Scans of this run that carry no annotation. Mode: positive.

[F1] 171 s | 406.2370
86.067 (16), 97.073 (15), 120.056 (17), 125.071 (24), 144.079 (54), 162.091 (34), 171.082 (12), 215.121 (17), 236.134 (999), 237.137 (118), 238.139 (14), 388.226 (179), 389.229 (42), 406.237 (332)

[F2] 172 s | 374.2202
70.033 (90), 84.016 (112), 84.051 (177), 86.067 (999), 87.071 (91), 102.028 (168), 110.044 (111), 116.045 (127), 120.056 (413), 129.078 (189), 132.078 (323), 136.049 (99), 143.096 (129), 144.079 (888), 145.079 (94), 157.112 (119), 169.113 (97), 182.108 (128), 183.094 (91), 188.053 (75), 197.111 (293), 198.167 (160), 212.997 (91), 215.014 (132), 215.122 (435), 236.133 (103), 243.119 (420), 244.139 (69)

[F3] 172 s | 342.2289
70.034 (292), 72.049 (161), 84.051 (82), 86.067 (954), 98.032 (59), 110.044 (82), 119.986 (79), 120.055 (124), 129.078 (59), 132.078 (113), 136.051 (64), 157.081 (56), 158.096 (107), 168.154 (300), 183.129 (241), 185.146 (789), 197.091 (127), 211.128 (61), 213.142 (80), 215.015 (82), 229.138 (999), 230.142 (70), 231.155 (190), 236.134 (142), 238.075 (74), 256.087 (125), 270.194 (144), 342.225 (102)

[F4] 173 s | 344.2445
69.038 (27), 70.034 (78), 72.049 (233), 86.067 (999), 87.071 (67), 110.043 (26), 120.056 (47), 129.079 (35), 130.026 (32), 132.078 (128), 140.084 (40), 153.105 (38), 158.096 (58), 168.081 (34), 168.154 (101), 183.095 (39), 183.129 (64), 185.145 (629), 186.150 (30), 213.142 (99), 229.138 (69), 231.154 (179), 236.132 (36), 252.181 (87), 268.213 (42), 270.192 (102), 310.226 (44), 328.237 (32)

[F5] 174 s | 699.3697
72.050 (437), 86.067 (999), 120.055 (507), 129.079 (924), 157.112 (435), 169.113 (706), 187.088 (484), 197.110 (790), 201.105 (622), 213.144 (500), 215.123 (475), 226.101 (468), 226.139 (497), 227.085 (553), 228.120 (398), 229.138 (541), 236.133 (436), 243.120 (467), 272.110 (509), 313.101 (506), 331.117 (415), 357.204 (613), 367.114 (450), 406.238 (410), 445.223 (710), 466.190 (397), 483.212 (428), 697.349 (517)

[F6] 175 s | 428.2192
70.034 (11), 72.049 (12), 86.066 (48), 120.055 (21), 129.079 (11), 132.077 (17), 136.051 (30), 158.096 (16), 169.114 (18), 173.109 (17), 183.130 (10), 185.145 (34), 201.106 (23), 213.140 (12), 219.118 (16), 236.135 (15), 325.152 (95), 326.157 (20), 341.148 (999), 342.151 (171), 343.155 (25), 369.144 (122), 370.145 (22), 384.228 (45), 428.219 (101)

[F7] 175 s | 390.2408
86.067 (37), 109.075 (29), 120.055 (33), 144.079 (45), 155.086 (13), 156.081 (19), 162.091 (35), 201.105 (50), 218.122 (15), 236.134 (999), 237.137 (116), 238.140 (14), 372.231 (95), 373.236 (17), 390.241 (372)

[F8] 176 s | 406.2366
70.034 (36), 84.015 (28), 86.067 (150), 97.074 (30), 110.044 (41), 120.056 (123), 125.072 (55), 129.078 (59), 136.052 (103), 143.095 (50), 144.079 (92), 146.095 (35), 157.112 (49), 158.094 (37), 162.090 (27), 166.065 (70), 187.089 (31), 197.110 (57), 215.122 (68), 236.134 (999), 237.137 (122), 245.126 (32), 249.146 (34), 276.145 (33), 374.153 (39), 388.226 (448), 389.229 (73), 406.236 (633)

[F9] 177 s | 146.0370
62.997 (11), 65.006 (26), 86.032 (12), 89.010 (23), 90.017 (48), 91.026 (999), 92.029 (71), 109.040 (11), 115.031 (12), 116.026 (15), 117.032 (615), 118.040 (572), 119.042 (58)

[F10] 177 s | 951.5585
86.068 (323), 129.078 (187), 169.114 (207), 197.111 (393), 201.103 (180), 211.128 (193), 229.136 (283), 296.183 (201), 328.177 (412), 329.181 (217), 365.214 (267), 385.238 (999), 386.238 (321), 399.215 (201), 464.282 (175), 468.235 (192), 553.332 (868), 554.334 (230), 567.312 (423), 624.375 (239), 726.372 (210), 763.441 (262), 862.516 (222), 863.513 (174), 948.471 (220), 949.464 (262), 949.538 (177), 951.559 (896)

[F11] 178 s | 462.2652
70.034 (15), 86.067 (62), 120.055 (37), 129.078 (21), 135.093 (16), 136.052 (15), 144.079 (58), 158.096 (19), 162.090 (20), 163.092 (23), 166.065 (25), 169.113 (18), 187.089 (73), 197.110 (18), 201.105 (28), 215.086 (17), 217.118 (17), 229.101 (18), 236.134 (999), 237.137 (119), 238.140 (20), 400.262 (21), 426.241 (28), 442.239 (27), 444.254 (223), 445.257 (60), 460.249 (83), 462.265 (656)

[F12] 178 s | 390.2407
86.066 (13), 109.075 (70), 120.055 (29), 144.079 (70), 155.085 (26), 158.095 (10), 162.091 (19), 172.042 (12), 218.121 (11), 229.127 (33), 236.134 (999), 237.137 (118), 238.137 (11), 260.136 (384), 261.139 (39), 285.157 (14), 328.237 (13), 372.229 (174), 373.233 (32), 390.241 (837)

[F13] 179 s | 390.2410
86.067 (21), 109.074 (83), 110.078 (11), 120.055 (24), 144.079 (55), 155.085 (25), 158.096 (23), 162.091 (14), 201.105 (21), 218.121 (14), 229.129 (33), 236.134 (999), 237.137 (113), 238.139 (18), 260.137 (57), 285.156 (10), 328.238 (11), 372.230 (149), 373.232 (30), 390.241 (773)

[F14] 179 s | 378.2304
70.034 (81), 72.049 (102), 84.051 (54), 86.067 (776), 110.045 (86), 120.056 (999), 121.058 (88), 129.078 (72), 132.079 (100), 136.051 (76), 159.069 (100), 166.066 (135), 176.087 (319), 183.076 (171), 185.145 (448), 186.073 (47), 187.125 (48), 213.142 (99), 217.118 (55), 218.074 (80), 221.113 (97), 229.139 (82), 230.137 (62), 233.141 (62), 236.133 (89), 263.125 (108), 265.141 (70), 376.163 (74)

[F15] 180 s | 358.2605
86.067 (999), 95.055 (53), 105.043 (62), 110.044 (65), 116.045 (47), 119.986 (56), 120.055 (109), 129.079 (86), 132.057 (63), 132.077 (44), 140.048 (53), 147.094 (51), 150.069 (265), 155.006 (98), 184.052 (51), 185.085 (41), 199.162 (264), 200.167 (39), 206.134 (45), 214.959 (41), 229.082 (84), 231.130 (43), 236.133 (217), 245.172 (124), 250.166 (46), 269.122 (44), 294.158 (185), 298.190 (112)

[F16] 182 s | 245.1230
79.025 (230), 81.040 (545), 83.054 (258), 86.068 (307), 91.026 (250), 93.042 (185), 95.057 (148), 97.073 (999), 105.042 (188), 107.059 (500), 117.044 (218), 120.053 (115), 125.072 (910), 133.079 (203), 135.056 (222), 139.940 (141), 140.120 (163), 156.967 (537), 159.967 (120), 163.090 (115), 171.080 (347), 182.949 (224), 184.964 (661), 187.055 (316), 189.092 (154), 210.983 (569), 213.000 (394), 243.088 (202)

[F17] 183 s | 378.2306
70.033 (96), 72.050 (379), 84.053 (104), 86.067 (914), 87.071 (65), 110.045 (66), 120.056 (633), 129.078 (98), 146.038 (70), 159.095 (62), 166.065 (293), 167.063 (65), 183.130 (89), 185.145 (999), 186.148 (101), 211.126 (75), 213.145 (106), 220.118 (214), 221.117 (70), 229.139 (154), 230.139 (388), 236.135 (210), 248.151 (67), 263.127 (66), 265.140 (77), 274.133 (90), 328.143 (90), 376.222 (89)

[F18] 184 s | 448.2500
70.034 (30), 72.048 (34), 84.051 (25), 85.000 (28), 86.068 (153), 110.045 (44), 116.045 (33), 120.056 (145), 129.078 (43), 132.078 (47), 143.095 (27), 148.053 (143), 157.111 (39), 158.096 (25), 159.069 (38), 173.107 (41), 184.055 (34), 185.110 (33), 191.100 (31), 199.165 (45), 236.133 (236), 237.138 (32), 287.043 (999), 288.045 (129), 358.249 (29), 446.232 (35), 446.265 (35), 448.249 (61)

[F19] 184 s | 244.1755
69.039 (23), 70.034 (44), 85.060 (25), 86.067 (101), 91.025 (26), 95.058 (100), 96.052 (49), 98.068 (20), 107.059 (20), 108.054 (30), 110.070 (24), 112.087 (57), 114.102 (22), 124.087 (31), 130.099 (284), 138.104 (21), 142.100 (82), 156.115 (25), 170.170 (34), 172.065 (27), 178.139 (63), 180.155 (217), 181.160 (31), 187.058 (32), 198.167 (999), 199.170 (101), 212.999 (40), 215.089 (21)

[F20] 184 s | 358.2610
84.051 (62), 86.067 (999), 87.071 (72), 105.006 (138), 107.059 (39), 109.074 (60), 110.043 (48), 119.986 (107), 120.056 (94), 128.046 (60), 129.078 (103), 132.079 (56), 136.015 (44), 147.091 (43), 153.028 (39), 157.078 (47), 182.135 (57), 198.131 (44), 199.162 (399), 202.085 (46), 212.999 (261), 214.071 (50), 236.134 (248), 240.996 (101), 244.137 (52), 245.169 (56), 296.121 (47), 356.192 (42)

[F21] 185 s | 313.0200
84.052 (44), 86.031 (99), 86.068 (96), 93.039 (30), 105.043 (29), 110.044 (39), 120.055 (39), 130.099 (187), 142.101 (35), 145.079 (36), 147.094 (34), 149.074 (45), 155.004 (32), 159.967 (32), 178.140 (47), 180.155 (135), 184.054 (30), 187.016 (38), 193.104 (89), 198.167 (999), 199.170 (54), 211.117 (104), 215.014 (278), 216.016 (37), 236.135 (44), 245.051 (34), 263.069 (34), 281.119 (116)

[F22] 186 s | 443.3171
70.034 (79), 72.050 (107), 86.067 (315), 120.055 (78), 132.078 (59), 136.051 (56), 169.113 (249), 171.129 (46), 173.108 (81), 183.130 (146), 184.055 (108), 185.145 (603), 186.149 (62), 197.110 (123), 199.164 (41), 201.105 (43), 211.127 (109), 213.142 (281), 231.154 (160), 236.134 (999), 237.137 (98), 253.070 (42), 328.213 (84), 355.164 (294), 356.165 (45), 383.159 (60), 426.241 (67), 441.240 (44)

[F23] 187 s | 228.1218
67.022 (32), 79.025 (29), 91.023 (56), 93.040 (37), 95.059 (27), 107.059 (37), 114.070 (26), 121.076 (32), 128.046 (102), 140.027 (29), 146.993 (27), 149.074 (28), 153.001 (124), 155.017 (32), 156.058 (41), 156.999 (29), 157.064 (33), 165.000 (30), 167.041 (45), 168.061 (32), 171.012 (108), 184.055 (90), 185.064 (999), 186.068 (292), 189.025 (92), 201.028 (41), 209.034 (85), 228.122 (761)

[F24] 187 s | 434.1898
75.991 (85), 84.015 (44), 86.068 (44), 88.977 (27), 99.053 (60), 109.074 (39), 115.991 (40), 120.056 (79), 127.087 (156), 129.041 (50), 130.025 (49), 142.009 (38), 142.099 (54), 143.989 (60), 144.079 (90), 159.062 (999), 160.065 (89), 161.061 (41), 162.001 (254), 179.028 (203), 184.096 (37), 202.107 (125), 233.043 (82), 236.134 (78), 287.130 (216), 288.131 (33), 359.155 (74), 432.250 (29)

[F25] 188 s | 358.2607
86.067 (999), 95.058 (126), 116.046 (81), 119.987 (134), 129.023 (179), 129.078 (85), 132.078 (111), 135.057 (82), 137.035 (101), 144.079 (80), 145.041 (75), 153.104 (78), 168.153 (75), 182.136 (84), 184.053 (213), 197.093 (527), 198.092 (79), 199.162 (245), 202.087 (90), 215.123 (77), 227.160 (87), 236.133 (629), 237.137 (82), 252.184 (83), 269.150 (175), 270.192 (156), 270.230 (105), 356.191 (255)

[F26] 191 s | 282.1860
79.024 (21), 99.053 (26), 105.043 (15), 109.075 (30), 123.091 (24), 131.062 (16), 135.057 (18), 144.080 (69), 145.080 (19), 149.072 (18), 162.092 (22), 168.094 (16), 184.055 (30), 192.121 (21), 193.106 (17), 204.097 (18), 210.094 (17), 210.125 (21), 218.122 (42), 224.148 (22), 229.129 (20), 236.134 (999), 237.137 (125), 247.102 (21), 248.003 (28), 262.164 (24), 265.121 (18), 280.178 (68)

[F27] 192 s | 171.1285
70.038 (14), 71.028 (12), 72.013 (999), 73.017 (37), 77.007 (20), 81.040 (14), 83.021 (15), 83.056 (161), 84.063 (16), 89.042 (197), 91.026 (24), 98.032 (14), 103.026 (15), 107.059 (11), 111.017 (12), 112.993 (11), 115.028 (23), 118.993 (11), 121.997 (13), 128.034 (13), 154.055 (14), 171.128 (177)

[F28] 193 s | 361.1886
86.068 (150), 102.065 (87), 109.074 (48), 119.059 (36), 119.987 (49), 120.056 (98), 132.077 (40), 137.035 (69), 146.038 (59), 152.121 (53), 160.053 (79), 170.134 (999), 171.136 (52), 184.055 (53), 184.078 (114), 188.052 (45), 193.111 (44), 202.088 (76), 202.115 (46), 216.134 (36), 230.138 (230), 231.010 (57), 236.133 (127), 256.122 (46), 256.213 (59), 264.145 (47), 274.130 (54), 328.142 (109)

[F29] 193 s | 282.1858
81.040 (14), 83.057 (20), 95.059 (21), 97.075 (18), 109.074 (36), 119.061 (16), 120.053 (20), 123.092 (32), 133.076 (18), 135.058 (19), 144.079 (45), 147.060 (15), 147.093 (14), 155.087 (14), 158.096 (21), 162.090 (21), 175.095 (15), 204.084 (16), 218.122 (47), 224.150 (15), 229.129 (19), 234.168 (22), 236.134 (999), 237.137 (95), 238.138 (19), 262.169 (66), 263.172 (16), 280.177 (85)

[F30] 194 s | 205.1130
72.048 (87), 81.042 (83), 91.025 (119), 98.068 (141), 99.073 (64), 105.010 (177), 105.043 (180), 106.041 (68), 109.075 (109), 115.027 (80), 120.030 (102), 123.019 (999), 123.093 (80), 124.022 (74), 129.042 (72), 132.021 (117), 134.040 (65), 144.038 (66), 146.059 (73), 147.022 (165), 157.044 (121), 158.095 (320), 159.065 (105), 160.020 (156), 176.055 (75), 178.029 (122), 178.098 (127), 203.047 (113)

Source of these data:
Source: Suillellus amygdalinus
Instrument: impact HD
Extract: methanol
Material: mushroom fruiting body tissue
Setting: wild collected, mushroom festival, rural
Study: Mount Pisgah Mushrooms 2019 Samples
